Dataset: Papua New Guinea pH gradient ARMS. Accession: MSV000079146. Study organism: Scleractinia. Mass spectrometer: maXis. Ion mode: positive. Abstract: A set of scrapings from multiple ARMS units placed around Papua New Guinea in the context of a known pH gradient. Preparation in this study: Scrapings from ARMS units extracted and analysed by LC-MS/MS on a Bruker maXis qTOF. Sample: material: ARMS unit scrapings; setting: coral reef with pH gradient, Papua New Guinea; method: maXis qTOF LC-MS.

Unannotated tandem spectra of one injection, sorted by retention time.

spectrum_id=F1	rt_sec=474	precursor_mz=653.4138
|m/z|norm. int.|
|-----|-----|
|651.475|9|
|651.338|10|
|550.256|10|
|531.287|9|
|489.315|9|
|483.180|9|
|376.176|10|
|375.350|9|
|371.968|9|
|366.862|8|
|356.195|14|
|350.217|37|
|349.213|100|
|347.898|8|
|347.204|12|
|325.209|8|
|323.118|9|
|193.156|9|
|158.965|8|
|154.060|9|
|109.106|8|
|107.971|8|
$$$$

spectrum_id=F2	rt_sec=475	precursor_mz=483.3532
|m/z|norm. int.|
|-----|-----|
|481.834|36|
|481.375|100|
|465.373|27|
|450.218|23|
|436.412|26|
|426.158|21|
|425.299|30|
|375.709|23|
|350.219|23|
|349.207|36|
|347.231|22|
|289.207|33|
|279.236|25|
|260.178|26|
|250.718|30|
|231.204|25|
|223.189|28|
|217.250|31|
|205.156|26|
|203.177|24|
|173.013|26|
|107.086|26|
$$$$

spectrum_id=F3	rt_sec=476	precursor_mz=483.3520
|m/z|norm. int.|
|-----|-----|
|481.360|100|
|481.277|63|
|481.242|74|
|466.360|64|
|441.164|71|
|423.217|65|
|388.057|48|
|381.234|55|
|372.273|49|
|350.174|42|
|336.176|72|
|290.925|43|
|280.888|46|
|250.177|52|
|217.194|51|
|173.079|48|
|166.862|45|
|158.958|54|
|137.098|65|
|128.955|57|
|104.115|67|
|97.099|42|
$$$$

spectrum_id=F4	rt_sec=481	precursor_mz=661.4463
|m/z|norm. int.|
|-----|-----|
|658.393|61|
|641.357|67|
|604.818|60|
|585.509|67|
|571.451|81|
|533.400|80|
|457.064|63|
|456.175|66|
|430.263|64|
|405.246|74|
|355.126|60|
|347.197|84|
|342.887|86|
|323.254|63|
|321.203|71|
|319.106|69|
|313.154|63|
|278.103|63|
|263.924|61|
|263.178|100|
|255.925|60|
|251.150|71|
$$$$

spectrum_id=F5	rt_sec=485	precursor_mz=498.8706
|m/z|norm. int.|
|-----|-----|
|497.340|17|
|497.276|16|
|496.313|11|
|461.422|16|
|455.359|14|
|441.226|10|
|438.359|13|
|432.181|8|
|431.267|11|
|430.903|10|
|429.248|13|
|397.110|10|
|379.197|19|
|363.219|14|
|362.920|12|
|294.944|12|
|291.221|11|
|274.227|12|
|226.951|100|
|158.960|18|
|144.073|16|
|73.059|7|
$$$$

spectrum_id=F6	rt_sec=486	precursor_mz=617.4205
|m/z|norm. int.|
|-----|-----|
|615.442|100|
|615.203|62|
|606.860|59|
|587.278|86|
|559.370|66|
|557.437|82|
|543.383|72|
|496.225|61|
|485.173|63|
|404.301|58|
|363.223|75|
|350.871|59|
|349.229|56|
|347.219|70|
|288.922|77|
|279.196|68|
|262.916|66|
|227.953|87|
|226.945|72|
|184.974|76|
|171.115|80|
|107.080|90|
$$$$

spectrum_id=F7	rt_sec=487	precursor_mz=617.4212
|m/z|norm. int.|
|-----|-----|
|615.511|56|
|615.411|98|
|557.405|57|
|527.543|71|
|510.842|65|
|483.387|54|
|481.254|100|
|479.304|63|
|437.923|57|
|393.352|58|
|377.235|67|
|342.180|58|
|337.214|60|
|333.195|61|
|282.879|58|
|275.121|58|
|252.243|91|
|251.128|63|
|244.107|70|
|239.971|66|
|190.052|77|
|189.085|86|
$$$$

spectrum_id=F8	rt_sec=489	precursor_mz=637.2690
|m/z|norm. int.|
|-----|-----|
|634.310|5|
|583.246|17|
|582.808|4|
|582.248|33|
|581.244|100|
|553.063|6|
|552.268|4|
|526.184|10|
|525.185|37|
|469.121|8|
|394.090|10|
|393.089|22|
|393.017|4|
|317.023|4|
|312.163|5|
|295.110|4|
|242.924|5|
|239.044|4|
|226.955|11|
|147.111|4|
|138.070|4|
|133.106|4|
$$$$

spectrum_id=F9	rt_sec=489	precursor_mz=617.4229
|m/z|norm. int.|
|-----|-----|
|591.057|60|
|570.402|67|
|540.250|71|
|539.237|100|
|469.396|73|
|439.136|62|
|419.280|56|
|417.298|71|
|407.337|68|
|375.221|61|
|345.204|67|
|307.197|60|
|281.132|63|
|278.914|68|
|238.942|77|
|226.942|63|
|220.933|62|
|194.942|71|
|190.126|74|
|158.966|85|
|154.098|63|
|135.116|73|
$$$$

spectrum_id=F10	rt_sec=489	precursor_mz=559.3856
|m/z|norm. int.|
|-----|-----|
|557.533|79|
|557.376|100|
|556.382|64|
|501.422|79|
|499.343|80|
|488.292|74|
|443.366|73|
|387.223|70|
|363.289|74|
|347.220|64|
|295.205|63|
|295.168|71|
|291.133|64|
|288.923|70|
|245.072|69|
|243.946|73|
|233.106|66|
|227.951|71|
|220.931|70|
|207.093|83|
|185.127|97|
|158.963|71|
$$$$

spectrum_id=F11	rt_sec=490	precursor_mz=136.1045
|m/z|norm. int.|
|-----|-----|
|134.097|41|
|132.079|7|
|122.873|12|
|122.100|15|
|122.084|16|
|121.089|100|
|120.083|58|
|118.067|19|
|107.887|9|
|106.062|19|
|91.056|24|
$$$$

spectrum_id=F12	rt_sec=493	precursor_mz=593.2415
|m/z|norm. int.|
|-----|-----|
|591.498|58|
|591.443|67|
|591.394|59|
|549.737|59|
|536.404|65|
|534.240|69|
|532.246|55|
|489.212|78|
|475.367|62|
|424.883|56|
|381.228|60|
|365.254|60|
|363.226|50|
|244.920|62|
|226.956|100|
|220.147|52|
|220.091|66|
|200.052|54|
|197.074|69|
|137.060|65|
|127.060|79|
|111.077|52|
$$$$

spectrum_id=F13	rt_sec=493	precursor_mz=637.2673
|m/z|norm. int.|
|-----|-----|
|635.321|12|
|635.280|12|
|634.925|15|
|634.408|17|
|582.244|24|
|581.239|43|
|552.269|14|
|548.250|20|
|539.321|17|
|534.332|12|
|525.180|19|
|515.307|12|
|430.158|14|
|393.087|38|
|360.889|12|
|339.287|12|
|305.251|12|
|294.932|12|
|226.950|100|
|216.073|12|
|158.966|16|
|117.073|20|
$$$$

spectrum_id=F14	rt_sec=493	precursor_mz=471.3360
|m/z|norm. int.|
|-----|-----|
|469.307|86|
|401.244|64|
|386.347|64|
|368.242|76|
|365.174|95|
|325.783|66|
|305.182|85|
|305.143|73|
|200.955|73|
|187.147|88|
|184.140|75|
|182.040|100|
|175.953|78|
|150.008|73|
|121.016|95|
$$$$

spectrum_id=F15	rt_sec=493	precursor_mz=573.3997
|m/z|norm. int.|
|-----|-----|
|571.445|53|
|571.326|55|
|570.413|61|
|511.429|58|
|475.328|57|
|472.282|57|
|456.356|66|
|437.337|55|
|418.842|65|
|391.331|55|
|377.337|51|
|373.265|100|
|307.128|64|
|258.247|53|
|226.952|70|
|223.151|58|
|194.937|69|
|178.005|70|
|174.957|65|
|158.968|70|
|129.991|65|
|123.045|58|
$$$$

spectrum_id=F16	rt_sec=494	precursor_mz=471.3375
|m/z|norm. int.|
|-----|-----|
|469.314|43|
|456.376|48|
|446.115|32|
|425.300|61|
|401.294|35|
|401.227|33|
|397.845|48|
|395.242|32|
|321.739|50|
|310.923|50|
|288.102|31|
|278.136|51|
|252.895|40|
|206.127|59|
|202.180|75|
|200.952|100|
|200.063|47|
|185.132|51|
|129.988|38|
|123.125|43|
|118.975|54|
$$$$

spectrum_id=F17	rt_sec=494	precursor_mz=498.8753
|m/z|norm. int.|
|-----|-----|
|497.325|33|
|496.825|22|
|496.324|27|
|467.815|15|
|466.331|15|
|443.331|15|
|442.374|14|
|438.348|14|
|437.315|19|
|429.260|18|
|428.327|12|
|419.248|16|
|413.279|16|
|390.205|20|
|306.245|13|
|295.109|11|
|294.935|13|
|245.256|15|
|227.954|18|
|226.951|100|
|209.054|14|
|158.963|26|
$$$$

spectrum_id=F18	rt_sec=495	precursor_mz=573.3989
|m/z|norm. int.|
|-----|-----|
|571.411|64|
|555.429|74|
|506.395|70|
|493.322|71|
|471.079|92|
|437.174|78|
|379.923|67|
|373.322|71|
|373.261|72|
|361.293|63|
|349.866|62|
|339.249|63|
|304.920|66|
|301.209|63|
|295.157|75|
|274.217|61|
|247.196|75|
|245.234|61|
|243.952|64|
|200.951|76|
|166.013|100|
|123.114|63|
$$$$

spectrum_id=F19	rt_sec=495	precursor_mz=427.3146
|m/z|norm. int.|
|-----|-----|
|425.284|67|
|424.382|54|
|389.305|42|
|359.174|69|
|325.244|56|
|243.940|51|
|235.061|80|
|221.925|52|
|220.938|100|
|194.079|62|
|158.966|70|
|152.079|65|
|147.114|51|
|135.118|69|
$$$$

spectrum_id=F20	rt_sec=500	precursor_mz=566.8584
|m/z|norm. int.|
|-----|-----|
|565.290|18|
|563.455|14|
|520.165|19|
|501.360|13|
|499.152|13|
|484.127|17|
|479.850|12|
|431.947|17|
|430.290|12|
|406.302|12|
|376.923|11|
|362.926|31|
|331.106|14|
|329.204|13|
|305.167|19|
|303.209|16|
|294.935|18|
|262.924|13|
|227.950|16|
|226.952|100|
|193.082|14|
|158.961|14|
$$$$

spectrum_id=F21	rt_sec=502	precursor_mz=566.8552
|m/z|norm. int.|
|-----|-----|
|565.261|13|
|550.361|15|
|527.338|17|
|497.304|16|
|495.384|13|
|457.269|15|
|441.328|17|
|419.346|14|
|339.267|15|
|309.139|16|
|277.937|23|
|255.118|15|
|227.950|14|
|226.952|100|
|211.143|18|
|200.945|15|
|179.065|13|
|171.085|18|
|158.966|18|
|154.833|14|
|140.961|13|
|107.970|17|
$$$$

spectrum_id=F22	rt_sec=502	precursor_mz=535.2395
|m/z|norm. int.|
|-----|-----|
|533.363|73|
|533.301|64|
|533.260|89|
|507.274|81|
|494.347|48|
|448.206|52|
|447.271|57|
|436.253|52|
|434.223|46|
|345.261|54|
|331.293|60|
|317.193|50|
|313.172|46|
|305.921|46|
|264.924|57|
|262.922|76|
|249.151|68|
|232.926|53|
|226.969|48|
|221.110|55|
|182.044|53|
|158.963|100|
$$$$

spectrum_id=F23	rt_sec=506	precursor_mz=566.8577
|m/z|norm. int.|
|-----|-----|
|565.236|16|
|506.188|14|
|458.277|15|
|431.259|15|
|429.294|18|
|423.262|15|
|365.203|13|
|327.231|17|
|321.232|15|
|318.332|14|
|297.922|15|
|294.943|19|
|283.271|18|
|237.103|17|
|227.970|21|
|226.981|16|
|226.949|100|
|206.212|13|
|197.979|15|
|197.051|13|
|158.967|29|
|121.110|19|
$$$$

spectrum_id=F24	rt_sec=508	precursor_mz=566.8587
|m/z|norm. int.|
|-----|-----|
|565.348|7|
|565.301|7|
|565.234|15|
|531.470|7|
|521.220|7|
|500.462|7|
|498.888|6|
|467.366|7|
|431.299|7|
|423.888|8|
|381.292|7|
|371.232|8|
|362.927|9|
|336.928|9|
|294.934|17|
|292.910|8|
|226.949|100|
|211.095|6|
|209.079|6|
|207.101|9|
|200.953|11|
|158.966|6|
$$$$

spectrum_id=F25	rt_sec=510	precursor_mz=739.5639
|m/z|norm. int.|
|-----|-----|
|737.470|13|
|737.381|10|
|644.836|12|
|635.343|10|
|534.890|12|
|498.919|11|
|467.276|14|
|415.896|10|
|395.217|12|
|385.243|13|
|382.305|22|
|381.298|100|
|377.246|15|
|376.164|11|
|336.924|10|
|330.908|11|
|265.968|12|
|259.142|16|
|258.905|11|
|226.949|32|
|200.947|13|
|158.966|12|
$$$$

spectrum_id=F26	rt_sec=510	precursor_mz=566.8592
|m/z|norm. int.|
|-----|-----|
|565.306|7|
|497.374|7|
|495.246|7|
|493.268|6|
|439.218|6|
|375.246|7|
|366.901|8|
|362.934|12|
|357.203|6|
|355.152|7|
|294.948|8|
|288.919|8|
|285.170|7|
|232.097|7|
|231.201|7|
|226.950|100|
|213.064|7|
|209.085|7|
|207.070|6|
|160.966|9|
|158.964|9|
|143.086|9|
$$$$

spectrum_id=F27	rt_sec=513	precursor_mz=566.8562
|m/z|norm. int.|
|-----|-----|
|565.126|12|
|564.360|11|
|536.840|13|
|509.359|11|
|467.368|11|
|445.321|13|
|411.279|13|
|381.317|12|
|368.226|14|
|362.917|12|
|345.232|11|
|337.229|12|
|295.092|11|
|291.905|14|
|264.006|12|
|232.141|15|
|226.952|100|
|219.167|14|
|207.099|11|
|191.102|16|
|165.163|17|
|158.963|15|
$$$$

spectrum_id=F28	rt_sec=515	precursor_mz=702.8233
|m/z|norm. int.|
|-----|-----|
|700.960|12|
|699.980|14|
|602.447|11|
|594.051|13|
|570.872|11|
|564.197|14|
|515.892|12|
|430.999|11|
|364.226|12|
|363.935|11|
|362.927|22|
|347.183|11|
|335.210|10|
|323.147|13|
|310.309|14|
|294.940|19|
|251.125|14|
|249.145|12|
|227.948|10|
|226.953|100|
|213.951|14|
|158.962|21|
$$$$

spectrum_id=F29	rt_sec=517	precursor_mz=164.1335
|m/z|norm. int.|
|-----|-----|
|162.125|15|
|149.116|20|
|148.108|19|
|138.025|6|
|136.105|20|
|135.104|100|
|134.096|96|
|130.072|10|
|121.087|40|
|120.083|17|
$$$$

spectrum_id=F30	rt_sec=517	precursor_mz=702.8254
|m/z|norm. int.|
|-----|-----|
|700.506|14|
|699.985|12|
|699.484|15|
|699.416|15|
|636.312|14|
|567.135|16|
|501.880|12|
|440.362|14|
|430.914|44|
|390.303|10|
|386.240|17|
|381.285|14|
|369.211|17|
|363.133|12|
|362.928|100|
|362.860|12|
|338.270|13|
|294.931|10|
|288.916|10|
|226.952|18|
|197.129|12|
|183.082|12|
$$$$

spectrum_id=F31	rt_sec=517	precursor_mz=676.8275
|m/z|norm. int.|
|-----|-----|
|641.430|15|
|640.949|13|
|611.360|15|
|591.341|15|
|431.846|13|
|418.082|14|
|417.326|14|
|404.906|23|
|403.275|14|
|401.944|14|
|390.299|15|
|362.276|14|
|340.933|12|
|336.920|46|
|306.011|12|
|295.256|12|
|268.950|12|
|228.958|16|
|226.948|22|
|201.947|16|
|200.952|100|
|197.163|19|
$$$$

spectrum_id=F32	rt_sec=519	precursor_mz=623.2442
|m/z|norm. int.|
|-----|-----|
|621.428|16|
|611.903|15|
|606.266|16|
|605.268|100|
|574.230|15|
|563.259|14|
|557.331|14|
|546.262|44|
|545.253|17|
|545.243|52|
|505.316|14|
|503.306|17|
|488.917|15|
|377.306|15|
|316.235|14|
|243.975|21|
|230.922|14|
|226.954|15|
|216.936|19|
|200.953|33|
|176.975|15|
|174.950|18|
$$$$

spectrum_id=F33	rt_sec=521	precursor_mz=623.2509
|m/z|norm. int.|
|-----|-----|
|621.294|13|
|606.379|13|
|606.283|48|
|605.273|100|
|578.556|15|
|574.254|16|
|573.247|21|
|564.293|14|
|564.251|13|
|547.230|15|
|545.250|58|
|536.266|16|
|535.270|14|
|503.307|15|
|498.910|17|
|493.258|13|
|353.243|22|
|336.931|13|
|262.106|16|
|226.949|32|
|200.949|15|
|164.922|14|
$$$$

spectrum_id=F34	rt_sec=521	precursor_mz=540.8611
|m/z|norm. int.|
|-----|-----|
|537.636|9|
|536.169|5|
|503.405|10|
|497.404|7|
|475.285|11|
|448.175|8|
|435.110|13|
|404.120|12|
|398.888|9|
|327.223|14|
|294.927|10|
|242.914|11|
|226.951|18|
|200.950|100|
|172.012|14|
|158.961|16|
|135.007|18|
|129.992|15|
$$$$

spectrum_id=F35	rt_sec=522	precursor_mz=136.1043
|m/z|norm. int.|
|-----|-----|
|134.099|24|
|134.057|5|
|122.093|13|
|121.089|100|
|120.081|61|
|119.078|17|
|119.056|15|
|106.062|30|
|104.094|14|
|94.062|9|
|93.071|12|
|92.050|5|
$$$$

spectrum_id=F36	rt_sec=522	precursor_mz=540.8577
|m/z|norm. int.|
|-----|-----|
|539.329|15|
|539.271|10|
|538.851|13|
|507.285|12|
|474.341|18|
|473.193|11|
|409.246|11|
|383.152|19|
|381.926|11|
|378.918|12|
|338.951|11|
|337.926|14|
|336.922|61|
|251.194|12|
|227.953|9|
|226.953|17|
|200.981|11|
|200.952|100|
|198.963|9|
|174.958|11|
|144.080|15|
|133.984|11|
$$$$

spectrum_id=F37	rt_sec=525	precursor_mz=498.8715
|m/z|norm. int.|
|-----|-----|
|497.286|15|
|490.779|8|
|463.345|8|
|463.267|16|
|437.248|12|
|435.224|13|
|431.326|10|
|428.227|10|
|380.804|12|
|355.228|12|
|339.132|19|
|292.895|15|
|264.064|4|
|227.951|9|
|227.191|6|
|226.951|63|
|184.072|15|
|158.964|100|
|111.854|8|
|90.977|12|
$$$$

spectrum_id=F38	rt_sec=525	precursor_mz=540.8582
|m/z|norm. int.|
|-----|-----|
|538.215|8|
|497.304|12|
|490.850|7|
|481.367|10|
|408.885|6|
|383.917|5|
|378.899|14|
|341.305|10|
|336.940|22|
|320.865|5|
|314.876|4|
|311.084|9|
|310.915|9|
|230.929|7|
|226.954|19|
|200.954|100|
|198.975|9|
|197.981|15|
|194.928|11|
|158.964|15|
|148.124|15|
$$$$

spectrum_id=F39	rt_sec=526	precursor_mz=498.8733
|m/z|norm. int.|
|-----|-----|
|497.344|19|
|497.290|18|
|496.363|21|
|496.323|11|
|479.326|11|
|459.352|13|
|420.834|10|
|381.320|13|
|372.166|10|
|353.246|16|
|345.143|14|
|259.937|12|
|249.925|16|
|249.108|11|
|227.954|14|
|226.951|49|
|221.151|18|
|213.050|20|
|159.968|15|
|158.963|100|
|123.041|16|
|90.977|20|
$$$$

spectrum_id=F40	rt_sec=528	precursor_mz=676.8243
|m/z|norm. int.|
|-----|-----|
|673.361|16|
|620.446|15|
|615.459|17|
|583.867|15|
|576.872|20|
|519.363|16|
|515.886|18|
|463.343|18|
|447.880|23|
|408.147|19|
|363.254|15|
|342.886|16|
|336.926|62|
|315.122|15|
|301.138|18|
|282.172|16|
|281.187|16|
|268.942|28|
|226.949|20|
|222.045|17|
|200.951|100|
|158.963|28|
$$$$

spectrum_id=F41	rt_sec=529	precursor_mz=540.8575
|m/z|norm. int.|
|-----|-----|
|539.348|7|
|507.793|17|
|499.299|9|
|497.056|10|
|487.237|10|
|485.368|11|
|421.227|15|
|404.275|21|
|378.904|11|
|363.150|11|
|337.936|12|
|329.104|14|
|315.117|16|
|310.924|10|
|269.164|13|
|254.910|11|
|226.956|9|
|201.963|14|
|200.950|100|
|174.950|12|
$$$$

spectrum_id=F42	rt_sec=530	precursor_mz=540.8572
|m/z|norm. int.|
|-----|-----|
|537.611|13|
|497.286|13|
|483.344|11|
|483.282|16|
|407.285|10|
|401.020|12|
|378.900|11|
|335.999|11|
|333.272|21|
|310.935|19|
|295.124|18|
|274.083|18|
|268.938|11|
|226.958|36|
|221.970|19|
|207.120|14|
|206.088|16|
|200.950|100|
|175.946|16|
|174.952|18|
|156.027|12|
|123.040|11|
$$$$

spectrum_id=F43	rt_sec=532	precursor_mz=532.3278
|m/z|norm. int.|
|-----|-----|
|530.424|68|
|529.449|38|
|529.357|19|
|529.325|30|
|529.293|41|
|529.256|39|
|498.990|36|
|457.292|36|
|399.234|37|
|398.165|46|
|393.284|39|
|380.895|18|
|343.140|46|
|330.910|39|
|327.936|56|
|271.147|18|
|262.922|49|
|243.945|35|
|234.139|18|
|226.958|100|
|216.918|40|
|173.078|33|
$$$$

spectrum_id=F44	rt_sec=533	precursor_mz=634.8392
|m/z|norm. int.|
|-----|-----|
|632.464|10|
|590.443|7|
|582.341|8|
|555.162|9|
|530.257|9|
|490.405|10|
|455.836|10|
|397.230|9|
|378.915|10|
|371.260|8|
|362.928|9|
|307.141|9|
|301.157|9|
|294.928|8|
|291.187|8|
|280.888|8|
|267.077|10|
|227.951|9|
|226.952|100|
|200.948|10|
|167.030|12|
|158.966|9|
$$$$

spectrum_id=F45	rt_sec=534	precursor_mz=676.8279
|m/z|norm. int.|
|-----|-----|
|675.272|13|
|644.274|13|
|611.764|12|
|507.326|13|
|485.319|12|
|477.076|17|
|446.906|12|
|409.328|18|
|404.926|13|
|362.932|20|
|336.927|47|
|334.206|15|
|319.242|12|
|310.926|13|
|270.987|12|
|265.959|13|
|226.951|17|
|201.965|13|
|200.952|100|
|194.087|16|
|158.963|13|
|90.977|12|
$$$$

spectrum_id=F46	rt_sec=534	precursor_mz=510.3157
|m/z|norm. int.|
|-----|-----|
|508.309|43|
|507.362|74|
|504.520|38|
|447.310|42|
|445.250|63|
|395.103|56|
|379.764|45|
|379.314|68|
|375.942|44|
|372.899|54|
|365.245|56|
|351.200|63|
|311.934|38|
|306.897|100|
|295.143|51|
|294.938|49|
|271.122|48|
|243.936|46|
|226.945|46|
|200.967|52|
|200.948|49|
|158.962|70|
$$$$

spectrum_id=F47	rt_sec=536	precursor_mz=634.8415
|m/z|norm. int.|
|-----|-----|
|632.433|10|
|566.847|8|
|561.265|7|
|514.325|9|
|465.214|7|
|453.184|6|
|450.046|7|
|444.251|6|
|388.854|7|
|372.223|6|
|366.250|6|
|365.059|6|
|363.183|9|
|362.931|7|
|343.341|6|
|298.909|8|
|261.148|10|
|244.957|8|
|227.969|7|
|226.952|100|
|191.928|7|
|158.965|25|
$$$$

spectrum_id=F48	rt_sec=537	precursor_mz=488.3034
|m/z|norm. int.|
|-----|-----|
|485.382|55|
|479.418|44|
|446.258|46|
|419.354|42|
|418.046|65|
|413.777|48|
|374.165|41|
|363.240|41|
|350.190|40|
|347.146|57|
|294.931|51|
|287.906|60|
|285.927|47|
|282.893|48|
|265.972|61|
|243.939|48|
|227.954|56|
|226.950|61|
|218.926|100|
|216.934|43|
|200.952|57|
|144.076|51|
$$$$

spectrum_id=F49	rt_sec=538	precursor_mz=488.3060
|m/z|norm. int.|
|-----|-----|
|486.304|31|
|485.287|30|
|467.323|30|
|445.316|29|
|443.210|41|
|422.329|34|
|389.355|42|
|387.183|29|
|371.179|31|
|333.230|35|
|294.938|31|
|289.146|35|
|284.911|36|
|226.950|100|
|222.114|34|
|218.929|37|
|216.924|79|
|200.953|77|
|172.119|39|
|165.090|38|
|158.963|36|
|135.109|30|
$$$$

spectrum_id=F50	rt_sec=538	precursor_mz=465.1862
|m/z|norm. int.|
|-----|-----|
|463.386|19|
|405.166|20|
|402.267|13|
|349.199|17|
|330.309|26|
|330.242|42|
|329.244|100|
|275.117|13|
|234.085|23|
|226.975|17|
|220.932|22|
|204.008|17|
|198.963|15|
|194.233|22|
|185.972|14|
|184.896|23|
|158.960|19|
|153.022|19|
|151.150|21|
|145.100|17|
|128.955|21|
|90.977|21|
$$$$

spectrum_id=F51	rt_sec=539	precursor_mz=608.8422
|m/z|norm. int.|
|-----|-----|
|607.284|22|
|606.874|11|
|580.184|8|
|549.374|10|
|548.276|13|
|527.280|11|
|512.429|9|
|378.905|9|
|367.163|10|
|356.950|9|
|336.997|9|
|336.927|11|
|336.051|10|
|277.174|9|
|271.002|8|
|266.962|11|
|265.968|12|
|249.157|8|
|243.938|8|
|200.949|100|
|158.962|9|
|107.965|10|
$$$$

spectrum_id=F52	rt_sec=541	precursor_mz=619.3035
|m/z|norm. int.|
|-----|-----|
|616.411|68|
|585.372|78|
|475.223|55|
|415.142|57|
|407.357|61|
|348.278|58|
|336.931|68|
|330.241|62|
|329.251|53|
|327.192|56|
|308.912|69|
|301.123|62|
|293.164|61|
|289.154|56|
|280.895|71|
|239.879|53|
|227.954|65|
|226.951|100|
|215.147|88|
|200.954|90|
|175.955|60|
|145.095|70|
$$$$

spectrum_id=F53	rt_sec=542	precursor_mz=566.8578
|m/z|norm. int.|
|-----|-----|
|404.907|5|
|368.066|10|
|366.891|10|
|363.950|7|
|362.923|9|
|362.024|7|
|361.048|6|
|329.226|8|
|327.344|7|
|324.244|6|
|315.905|8|
|294.949|14|
|294.864|9|
|283.279|6|
|249.181|7|
|226.953|100|
|202.141|11|
|199.152|10|
|187.112|6|
|159.966|9|
|159.001|10|
|158.964|44|
$$$$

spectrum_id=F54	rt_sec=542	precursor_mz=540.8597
|m/z|norm. int.|
|-----|-----|
|513.388|13|
|507.314|10|
|503.332|14|
|484.259|14|
|439.083|9|
|381.053|14|
|369.335|12|
|339.195|11|
|336.941|9|
|320.877|14|
|310.930|12|
|300.309|11|
|268.934|10|
|243.931|12|
|226.948|11|
|201.954|14|
|200.953|100|
|192.922|14|
|184.062|11|
|174.959|9|
|158.966|9|
|129.991|15|
$$$$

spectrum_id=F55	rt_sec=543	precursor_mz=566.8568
|m/z|norm. int.|
|-----|-----|
|564.358|4|
|521.413|6|
|489.370|9|
|488.336|4|
|482.198|6|
|464.318|8|
|435.137|4|
|430.921|7|
|381.127|7|
|344.922|4|
|336.192|6|
|310.299|9|
|299.302|8|
|294.928|6|
|288.210|7|
|270.284|10|
|235.122|6|
|227.959|6|
|226.950|100|
|160.964|8|
|159.119|8|
|158.964|50|
$$$$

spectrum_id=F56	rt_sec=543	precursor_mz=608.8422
|m/z|norm. int.|
|-----|-----|
|607.291|40|
|600.891|11|
|571.401|11|
|549.307|11|
|549.274|13|
|547.267|20|
|533.392|10|
|525.288|13|
|513.342|13|
|404.939|11|
|404.911|13|
|401.219|12|
|336.938|29|
|307.135|13|
|283.158|11|
|276.950|10|
|266.908|13|
|265.965|26|
|226.964|16|
|222.886|14|
|200.951|100|
|129.986|12|
$$$$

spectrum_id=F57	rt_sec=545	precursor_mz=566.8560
|m/z|norm. int.|
|-----|-----|
|465.958|8|
|417.327|7|
|298.915|8|
|295.113|8|
|266.288|8|
|265.262|7|
|264.181|6|
|251.075|8|
|227.956|13|
|227.006|11|
|226.953|100|
|211.149|7|
|189.126|7|
|186.133|8|
|183.115|7|
|177.164|8|
|173.134|7|
|158.966|32|
|150.047|10|
|140.117|8|
|123.090|8|
|90.950|6|
$$$$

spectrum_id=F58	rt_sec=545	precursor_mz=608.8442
|m/z|norm. int.|
|-----|-----|
|607.286|10|
|582.876|7|
|547.266|8|
|541.351|7|
|458.292|7|
|434.370|7|
|394.321|9|
|337.920|7|
|336.949|15|
|336.921|20|
|320.866|7|
|310.923|7|
|279.280|7|
|276.927|9|
|268.964|7|
|243.943|7|
|226.948|17|
|219.176|9|
|201.953|8|
|200.952|100|
|174.946|7|
|135.008|7|
$$$$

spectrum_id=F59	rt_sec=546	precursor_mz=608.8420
|m/z|norm. int.|
|-----|-----|
|607.288|22|
|605.436|10|
|565.124|11|
|547.438|8|
|542.847|9|
|538.317|9|
|477.259|11|
|473.333|9|
|378.905|10|
|336.927|26|
|290.817|8|
|288.007|8|
|269.228|10|
|266.970|11|
|265.953|8|
|264.915|9|
|226.945|11|
|200.952|100|
|174.940|8|
|139.042|8|
|135.005|10|
|129.988|9|
$$$$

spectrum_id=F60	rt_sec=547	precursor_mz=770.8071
|m/z|norm. int.|
|-----|-----|
|724.361|7|
|709.340|9|
|657.331|8|
|634.876|8|
|571.346|9|
|569.160|7|
|498.896|10|
|431.922|8|
|430.916|23|
|413.266|8|
|363.937|16|
|362.924|18|
|360.872|7|
|294.937|17|
|227.950|9|
|226.996|12|
|226.952|100|
|198.980|7|
|184.081|13|
|178.049|9|
|168.078|9|
|158.961|14|
$$$$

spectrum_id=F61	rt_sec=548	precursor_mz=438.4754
|m/z|norm. int.|
|-----|-----|
|435.028|43|
|412.307|55|
|375.239|50|
|371.117|49|
|293.160|61|
|270.325|77|
|243.945|100|
|242.285|62|
|235.130|53|
|233.111|51|
|187.233|92|
|186.219|50|
|173.076|51|
|107.969|69|
$$$$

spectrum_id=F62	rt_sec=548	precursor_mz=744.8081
|m/z|norm. int.|
|-----|-----|
|736.992|20|
|619.897|20|
|582.878|25|
|542.915|23|
|531.352|21|
|472.888|44|
|446.912|22|
|430.918|39|
|405.925|23|
|404.916|66|
|362.921|42|
|361.330|20|
|338.933|26|
|337.912|24|
|337.270|25|
|336.926|72|
|329.030|26|
|226.956|71|
|218.107|21|
|200.950|100|
|184.069|28|
|158.966|29|
$$$$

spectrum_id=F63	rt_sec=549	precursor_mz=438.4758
|m/z|norm. int.|
|-----|-----|
|436.012|68|
|431.325|63|
|426.951|56|
|398.869|40|
|381.277|59|
|369.222|62|
|325.871|63|
|303.163|56|
|279.884|54|
|270.322|87|
|242.285|100|
|214.254|89|
|183.066|83|
$$$$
